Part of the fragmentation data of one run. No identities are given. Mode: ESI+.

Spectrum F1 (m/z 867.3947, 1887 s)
Peak	m/e	I(rel)
1	313.2759	5
2	315.2765	2
3	366.1360	2
4	437.1836	5
5	439.1971	2
6	451.2140	3
7	453.1670	100
8	454.1705	22
9	454.2278	4
10	455.1709	13
11	455.3103	2
12	456.1705	3
13	518.3254	3
14	521.5178	2

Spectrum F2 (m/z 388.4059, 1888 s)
Peak	m/e	I(rel)
1	91.0546	24
2	92.0538	5
3	109.1046	7
4	125.1273	6
5	136.1132	7
6	151.0667	6
7	163.9997	6
8	192.8977	6
9	207.0310	8
10	219.0074	7
11	223.1523	6
12	270.0121	6
13	296.3325	100
14	296.7657	6
15	297.3314	13
16	298.3272	13
17	310.3482	6
18	323.1619	6
19	338.3797	12
20	339.3789	6
21	368.3882	16
22	369.3874	11

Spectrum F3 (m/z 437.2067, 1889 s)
Peak	m/e	I(rel)
1	126.0274	3
2	141.0135	4
3	144.9597	5
4	150.0909	3
5	155.0686	3
6	157.0592	3
7	157.0903	4
8	169.0484	7
9	171.0396	4
10	184.0697	6
11	199.9778	3
12	226.9489	3
13	229.0839	3
14	231.1039	2
15	233.9841	3
16	240.1028	3
17	257.0071	4
18	259.0946	12
19	260.0975	3
20	277.1014	3
21	280.0547	3
22	303.1206	100
23	303.6689	3
24	304.1235	20
25	305.1108	4
26	313.2006	3
27	313.2675	3
28	320.2094	4
29	335.1000	3
30	357.6641	4
31	364.0731	3
32	370.2062	3
33	371.2052	4
34	379.1920	3
35	406.1749	3

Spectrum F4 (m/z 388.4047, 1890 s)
Peak	m/e	I(rel)
1	91.0544	48
2	92.0572	8
3	109.1044	8
4	136.1166	7
5	144.0778	7
6	187.1073	10
7	197.1901	7
8	247.0279	8
9	296.3299	100
10	297.3337	39
11	298.3355	13
12	317.9047	9
13	327.1699	8
14	338.3754	10
15	339.3814	5
16	350.3754	7
17	368.3934	14
18	369.3889	7
19	370.4128	10
20	386.3876	7

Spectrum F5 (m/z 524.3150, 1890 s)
Peak	m/e	I(rel)
1	62.9876	6
2	87.0904	7
3	97.0759	6
4	98.9843	13
5	104.1082	27
6	107.0867	6
7	111.1188	17
8	120.9651	8
9	122.1057	7
10	130.0654	6
11	135.1181	21
12	145.1106	7
13	145.9956	7
14	146.9806	11
15	155.0109	32
16	163.1474	6
17	164.0085	7
18	173.0215	16
19	174.0270	8
20	184.0746	16
21	184.8867	8
22	185.0761	15
23	214.0027	7
24	234.0236	6
25	239.2348	6
26	248.2481	6
27	256.0092	7
28	259.1150	6
29	265.2513	16
30	270.3094	6
31	312.0125	6
32	339.2887	100
33	340.2958	32
34	340.3465	6
35	352.2838	12
36	438.1955	7

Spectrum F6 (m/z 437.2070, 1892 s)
Peak	m/e	I(rel)
1	119.0919	11
2	128.0711	7
3	135.0784	8
4	150.0958	8
5	153.0156	7
6	169.0461	14
7	183.8690	8
8	185.0165	8
9	216.9152	10
10	226.9490	7
11	229.0845	11
12	230.0880	7
13	248.0007	9
14	255.1370	8
15	259.0907	11
16	260.0920	10
17	263.1663	7
18	287.1094	9
19	296.1017	8
20	303.1203	100
21	304.1214	24
22	305.1248	8
23	313.2841	5
24	352.7407	8
25	353.8655	8
26	405.1659	11
27	417.9469	8
28	435.2664	9

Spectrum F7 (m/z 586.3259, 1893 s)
Peak	m/e	I(rel)
1	104.1058	12
2	127.1615	10
3	133.0871	9
4	144.0755	9
5	146.9816	70
6	167.9775	9
7	168.0600	8
8	169.1313	8
9	173.0843	8
10	177.1144	9
11	200.0875	9
12	207.0339	8
13	218.1203	10
14	258.2549	10
15	304.6779	8
16	311.2952	10
17	313.2714	52
18	314.2751	18
19	335.2675	13
20	419.9856	8
21	437.1967	11
22	459.2483	97
23	460.2504	37
24	460.3810	8
25	461.2494	5
26	486.0815	8
27	513.2140	9
28	518.3215	100
29	519.3211	36
30	520.3425	20

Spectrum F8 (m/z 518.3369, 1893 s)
Peak	m/e	I(rel)
1	104.1063	5
2	123.1186	2
3	146.9817	100
4	147.9861	5
5	164.9929	2
6	184.0727	17
7	185.0767	2
8	239.2375	4
9	240.2412	3
10	257.2488	5
11	313.2744	88
12	314.2763	18
13	315.2852	3
14	335.2504	2
15	459.2485	26
16	460.2521	12
17	461.2531	2

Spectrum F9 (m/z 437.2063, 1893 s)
Peak	m/e	I(rel)
1	97.0994	9
2	109.1035	9
3	123.0765	10
4	157.0572	7
5	158.9698	11
6	166.0378	10
7	169.0478	8
8	170.9980	8
9	195.1047	10
10	197.0674	8
11	201.0870	8
12	229.0861	17
13	259.0928	8
14	303.1195	100
15	303.2395	9
16	304.1232	20
17	322.2619	9
18	333.8820	9
19	435.2828	15

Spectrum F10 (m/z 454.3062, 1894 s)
Peak	m/e	I(rel)
1	91.0549	12
2	95.0873	7
3	98.1070	8
4	109.1037	15
5	123.1180	8
6	124.0178	6
7	125.0962	7
8	130.9876	6
9	146.9870	7
10	151.1488	6
11	159.1341	6
12	165.0350	7
13	221.2344	7
14	239.2377	6
15	253.0734	6
16	255.2318	7
17	256.0551	6
18	257.2504	12
19	258.0057	7
20	275.2527	6
21	280.2614	6
22	282.2778	16
23	296.2968	6
24	299.0821	7
25	311.2626	7
26	313.2715	100
27	314.2754	21
28	332.0644	7
29	355.1270	6
30	359.2563	6
31	397.3445	7
32	399.2132	7
33	437.1931	6

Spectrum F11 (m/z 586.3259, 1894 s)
Peak	m/e	I(rel)
1	104.1087	18
2	113.1313	10
3	146.9817	100
4	158.9698	8
5	164.0736	7
6	164.9942	13
7	165.0861	8
8	219.1286	8
9	226.9550	9
10	234.2031	10
11	262.2511	8
12	264.2672	17
13	270.2776	7
14	290.9347	8
15	293.1703	9
16	298.3120	7
17	299.3056	8
18	311.2863	6
19	313.2729	29
20	314.2757	30
21	335.2476	7
22	377.2705	9
23	397.3365	8
24	417.1425	7
25	425.0161	8
26	437.2209	6
27	457.5188	9
28	459.2492	85
29	460.2509	43
30	461.2669	6
31	518.3218	61
32	519.3248	18
33	520.3094	11
34	549.2531	7
35	552.4167	9
36	583.4808	7

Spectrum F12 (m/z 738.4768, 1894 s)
Peak	m/e	I(rel)
1	139.0608	3
2	146.9798	3
3	163.1175	2
4	184.0711	4
5	260.9424	2
6	263.1244	2
7	263.2404	2
8	283.2578	2
9	304.1160	4
10	316.0323	3
11	322.9225	3
12	324.2478	14
13	325.2501	2
14	326.2520	2
15	379.9280	2
16	402.8162	2
17	405.1699	2
18	437.1934	100
19	438.1992	15
20	438.2462	3
21	439.1980	6
22	440.2061	3
23	459.2531	2
24	461.2516	3
25	468.2334	3
26	518.3282	3
27	519.3239	3
28	558.4798	2
29	683.5003	2

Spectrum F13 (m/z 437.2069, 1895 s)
Peak	m/e	I(rel)
1	107.0859	11
2	109.0994	12
3	125.0228	13
4	133.0732	10
5	146.9787	10
6	228.1725	10
7	229.0877	9
8	259.0972	18
9	301.2071	10
10	302.7445	11
11	303.1205	100
12	303.2152	10
13	304.1260	29
14	327.9903	10
15	358.1455	10
16	364.9233	10
17	367.1941	10
18	406.1708	10
19	419.2687	10
20	435.2692	8

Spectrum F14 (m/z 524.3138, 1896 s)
Peak	m/e	I(rel)
1	93.0654	7
2	98.9840	15
3	104.1055	11
4	109.1056	8
5	120.9675	19
6	133.0824	7
7	135.1160	11
8	146.9789	12
9	148.9835	7
10	150.1347	11
11	151.1522	7
12	155.0109	39
13	164.0082	11
14	173.0229	11
15	184.0753	42
16	185.0775	12
17	186.0777	8
18	199.1885	8
19	240.1045	9
20	260.0553	9
21	264.2657	8
22	266.2618	8
23	281.9977	7
24	286.0215	8
25	337.1593	8
26	338.8354	7
27	339.2894	100
28	340.0567	8
29	340.2960	30
30	341.3016	7
31	352.2845	11
32	363.2892	19
33	383.2666	10
34	385.2697	14
35	472.2426	7
36	483.2398	13

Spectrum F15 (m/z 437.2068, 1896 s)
Peak	m/e	I(rel)
1	158.9671	12
2	169.0458	12
3	184.0791	13
4	240.2381	13
5	259.0939	13
6	303.1198	100
7	304.1248	46
8	313.2953	16
9	379.2691	13
10	435.2660	26
11	435.3365	12

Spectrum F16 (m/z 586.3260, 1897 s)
Peak	m/e	I(rel)
1	97.0229	8
2	134.0243	6
3	146.9822	68
4	154.9942	7
5	159.0273	7
6	177.1195	7
7	206.0522	7
8	225.1254	10
9	226.9513	4
10	243.9408	7
11	261.9547	7
12	288.0288	8
13	298.3155	7
14	313.2759	14
15	314.2716	10
16	376.0701	8
17	437.2176	9
18	439.6779	7
19	459.2447	100
20	460.2491	19
21	461.2589	16
22	462.2422	9
23	498.2585	7
24	518.3203	71
25	519.3266	16
26	529.3728	6

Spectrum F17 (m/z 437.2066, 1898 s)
Peak	m/e	I(rel)
1	139.0302	22
2	142.0280	18
3	146.9845	23
4	158.9621	18
5	192.0617	19
6	235.0952	18
7	259.0888	32
8	260.1013	18
9	303.1200	100
10	304.1272	34
11	305.1150	18
12	351.1812	17
13	369.2998	19
14	389.4183	18
15	435.1679	17
16	435.2610	14

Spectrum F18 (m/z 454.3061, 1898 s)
Peak	m/e	I(rel)
1	89.0568	4
2	95.0852	3
3	97.1022	3
4	109.1010	13
5	110.1046	4
6	110.1254	4
7	111.1166	8
8	113.1333	4
9	119.0866	3
10	123.1167	7
11	127.1501	6
12	133.1007	3
13	141.1583	4
14	147.1122	3
15	163.1503	4
16	164.1549	4
17	179.1801	3
18	187.1670	4
19	220.2186	4
20	221.2258	4
21	239.2335	11
22	240.0964	4
23	240.2362	6
24	257.2465	18
25	258.2439	3
26	275.2548	3
27	282.2797	9
28	283.2950	3
29	311.2576	4
30	312.2616	3
31	313.2726	100
32	314.2756	24
33	314.3185	4
34	315.2812	2
35	320.1949	3

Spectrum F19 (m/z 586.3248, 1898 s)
Peak	m/e	I(rel)
1	104.1100	6
2	132.0408	6
3	146.9806	54
4	172.0967	7
5	177.1116	11
6	199.1743	6
7	221.9420	6
8	225.9525	7
9	264.2685	6
10	275.1487	7
11	298.3086	6
12	311.2915	10
13	313.2758	56
14	314.2831	16
15	347.0579	7
16	459.2479	100
17	460.2484	38
18	461.2538	17
19	481.2496	7
20	503.2188	6
21	518.3196	69
22	518.3903	6
23	519.3240	21
24	520.3304	6
25	520.3769	7
26	529.3738	5
27	559.1559	6

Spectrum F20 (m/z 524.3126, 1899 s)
Peak	m/e	I(rel)
1	88.0410	8
2	94.0711	10
3	95.0867	11
4	98.9837	22
5	104.1065	32
6	105.0712	9
7	106.0479	9
8	120.9670	17
9	121.0993	13
10	124.1262	9
11	135.1153	15
12	149.1302	9
13	155.0106	45
14	159.1175	10
15	164.0089	20
16	167.1410	9
17	173.0230	21
18	184.0733	57
19	215.0508	9
20	222.1079	9
21	235.1135	12
22	239.2315	9
23	243.9905	9
24	248.2499	11
25	265.2503	23
26	266.2599	9
27	313.2731	13
28	314.2701	10
29	315.2761	20
30	339.2908	100
31	340.2942	22
32	341.2849	19
33	352.2910	12
34	363.2924	31
35	364.2916	10
36	385.2741	9

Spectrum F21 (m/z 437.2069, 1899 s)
Peak	m/e	I(rel)
1	139.0724	17
2	153.0327	23
3	169.0446	11
4	177.0322	17
5	189.9954	17
6	259.0970	49
7	260.1046	18
8	261.8840	18
9	303.1201	100
10	304.1252	35
11	305.1174	32
12	343.3199	17
13	435.2699	38

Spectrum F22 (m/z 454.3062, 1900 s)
Peak	m/e	I(rel)
1	95.0532	4
2	95.0848	16
3	103.0733	4
4	109.1020	8
5	123.1152	5
6	125.1316	10
7	127.1508	6
8	131.1129	4
9	137.1334	8
10	142.0493	5
11	155.1799	5
12	157.1201	5
13	158.1210	4
14	167.0485	4
15	167.1821	4
16	173.1520	4
17	190.9832	4
18	201.1871	5
19	216.0637	4
20	221.2140	4
21	224.2404	4
22	227.1584	5
23	239.2366	6
24	240.2431	5
25	257.1472	4
26	257.2470	19
27	258.2573	4
28	275.2582	3
29	282.2775	5
30	283.2698	4
31	295.2126	4
32	313.2740	100
33	314.1757	5
34	314.2754	19
35	315.2792	6
36	319.1996	4

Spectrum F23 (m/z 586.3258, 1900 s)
Peak	m/e	I(rel)
1	100.9770	6
2	128.9522	6
3	133.0938	7
4	146.9814	62
5	169.0639	6
6	199.1356	6
7	200.9515	7
8	311.2946	5
9	312.2783	5
10	313.2755	37
11	345.0091	5
12	375.0606	7
13	459.2485	100
14	460.2496	22
15	461.2603	9
16	518.3196	55
17	518.7909	6
18	519.3259	25
19	520.3244	5
20	529.3633	4

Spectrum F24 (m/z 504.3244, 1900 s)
Peak	m/e	I(rel)
1	95.0872	9
2	98.9874	6
3	104.1059	19
4	107.0884	6
5	109.1063	6
6	119.0869	11
7	120.9659	6
8	123.0791	7
9	124.1218	8
10	131.0034	6
11	134.1003	6
12	135.1221	6
13	146.9556	7
14	146.9811	16
15	151.1513	8
16	152.1510	6
17	163.1124	6
18	163.1427	12
19	179.1414	6
20	184.0730	100
21	185.0775	13
22	216.0667	7
23	235.1836	6
24	237.2339	6
25	259.9988	7
26	289.2545	12
27	313.2722	23
28	314.2956	6
29	332.2982	9
30	340.2875	6
31	363.2891	70
32	364.2924	33
33	365.2949	8
34	437.1960	25
35	438.1978	16
36	459.2501	12

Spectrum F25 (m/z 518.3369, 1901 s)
Peak	m/e	I(rel)
1	109.1002	2
2	146.9819	100
3	147.9845	4
4	164.9914	3
5	184.0739	5
6	239.2388	2
7	240.0969	2
8	257.2483	3
9	313.2736	78
10	314.2772	15
11	315.2824	4
12	335.2541	2
13	459.2482	29
14	460.2497	10

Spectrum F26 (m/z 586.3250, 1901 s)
Peak	m/e	I(rel)
1	104.1099	8
2	124.0798	5
3	128.9545	4
4	138.0661	5
5	146.9820	50
6	147.9803	4
7	149.1375	4
8	164.9913	4
9	165.9915	4
10	184.0792	4
11	199.1319	6
12	226.0093	4
13	239.2359	3
14	240.0968	3
15	262.0932	4
16	264.2743	4
17	298.3148	7
18	307.9380	4
19	311.2946	8
20	313.2724	31
21	314.1864	5
22	314.2728	10
23	335.2563	7
24	348.1144	4
25	437.2031	5
26	459.0848	4
27	459.2498	100
28	460.2533	20
29	461.2566	6
30	462.2595	4
31	518.3215	66
32	519.3303	17
33	520.3212	8
34	529.3605	3

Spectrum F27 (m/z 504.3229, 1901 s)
Peak	m/e	I(rel)
1	86.0987	6
2	95.0851	6
3	98.0616	7
4	105.0701	9
5	107.0886	6
6	109.1028	9
7	122.1012	6
8	123.1192	15
9	125.0000	14
10	133.1075	7
11	135.1177	10
12	146.9834	24
13	149.1364	7
14	159.1001	6
15	163.1446	7
16	166.0633	6
17	184.0738	100
18	185.0770	9
19	186.0762	10
20	196.9333	7
21	239.2412	6
22	263.7340	6
23	271.2450	11
24	303.1251	7
25	307.1884	6
26	313.2727	30
27	314.2672	6
28	361.2712	6
29	363.2881	76
30	363.3285	13
31	364.2930	14
32	365.2936	8
33	437.1936	30
34	438.1951	8
35	443.2705	8
36	459.2479	22

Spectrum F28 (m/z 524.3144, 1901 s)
Peak	m/e	I(rel)
1	107.0882	8
2	109.0991	9
3	117.0706	7
4	120.9650	22
5	135.1176	7
6	146.9803	11
7	155.0092	12
8	156.0057	7
9	159.1126	8
10	164.0089	12
11	165.1575	7
12	173.0233	19
13	176.9979	7
14	184.0734	70
15	185.0727	19
16	186.0712	7
17	189.1770	7
18	241.7629	8
19	260.0511	10
20	265.2517	9
21	270.0381	7
22	274.0320	8
23	282.0182	7
24	305.0630	7
25	313.2756	9
26	330.0204	7
27	339.2890	100
28	340.2914	25
29	352.2849	23
30	363.2871	22
31	364.2984	8
32	365.1169	8
33	385.2722	9
34	478.3392	8
35	483.2516	15
36	521.3374	10

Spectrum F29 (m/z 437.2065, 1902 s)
Peak	m/e	I(rel)
1	119.0863	27
2	120.0842	27
3	133.0687	27
4	146.9846	22
5	158.9666	21
6	169.0405	25
7	184.0712	21
8	204.0865	22
9	205.0163	28
10	242.2919	22
11	259.0937	47
12	303.1199	100
13	304.1228	38
14	305.1292	21
15	306.8611	21
16	313.2763	30
17	380.3893	21
18	405.1643	40
19	435.2778	25

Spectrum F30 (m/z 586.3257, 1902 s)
Peak	m/e	I(rel)
1	51.0313	4
2	86.0914	4
3	104.1057	4
4	138.0545	6
5	146.9812	74
6	147.9841	4
7	148.9847	4
8	164.9865	4
9	184.0781	4
10	199.1689	5
11	200.1409	4
12	203.0682	4
13	206.0498	4
14	257.2430	5
15	258.1143	4
16	264.2704	5
17	265.2798	4
18	270.2814	6
19	283.1139	5
20	285.1615	4
21	298.3158	8
22	313.2182	4
23	313.2739	41
24	313.8413	5
25	314.2759	13
26	338.2043	4
27	376.4136	4
28	437.1913	5
29	459.2473	100
30	460.2524	30
31	461.2552	6
32	500.2224	4
33	518.3192	54
34	518.4653	4
35	519.3247	24
36	520.3353	6

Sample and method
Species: Homo sapiens
MS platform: maXis
Clinical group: cystic fibrosis
Material: sputum
Method: maXis instrument, HPLC
Study: CF sputum HPLC CF v non-CF maxis
